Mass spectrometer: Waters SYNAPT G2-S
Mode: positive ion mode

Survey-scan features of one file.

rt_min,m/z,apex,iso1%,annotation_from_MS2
13.75,518.3194,4.5e4,-,
13.75,645.4822,3.2e4,44,
13.75,823.5413,2.3e4,-,
13.75,513.2930,1.9e4,-,
13.75,794.5626,1.9e4,55,
13.75,752.5179,1.8e4,47,
13.75,544.3354,1.6e4,-,
13.75,737.4480,1.4e4,45,
13.75,745.4748,1.2e4,-,
13.75,806.5085,1.0e4,63,
13.82,844.5215,7.8e5,45,
13.82,269.2259,3.8e5,-,
13.82,785.4485,2.7e4,44,
13.82,287.2360,2.7e4,-,
13.82,175.1480,1.2e4,-,
13.82,173.1325,1.1e4,-,
13.90,806.5659,5.0e6,49,PC 38:6; C46H80NO8P [M+H]+
13.90,822.5531,3.2e4,-,
13.96,832.5806,6.7e5,47,PC 40:7; C48H82NO8P [M+H]+
13.96,313.2728,6.4e4,-,
13.96,774.4961,1.7e4,-,
14.02,339.2885,5.3e4,-,
14.02,510.3896,2.8e4,30,
14.11,538.3845,1.4e5,27,LPC 19:0; C27H56NO7P [M+H]+
14.11,762.5034,6.7e4,44,
14.11,816.5407,2.4e4,48,
14.11,621.4843,2.1e4,42,
14.11,784.4864,2.1e4,42,
14.11,344.2606,1.4e4,-,
14.11,576.3398,1.1e4,-,
14.25,792.5499,7.5e4,45,C45H79NO8P+
14.25,651.5315,2.3e4,48,
14.32,826.5321,8.4e5,47,
14.32,778.5335,3.4e5,43,
14.32,810.5963,2.4e5,44,PC 38:4; C46H84NO8P [M+H]+
14.32,800.5168,1.4e5,47,
14.32,776.5165,7.4e4,41,
14.32,848.5497,6.4e4,42,
14.32,560.3663,6.2e4,27,
14.32,794.5065,3.8e4,79,
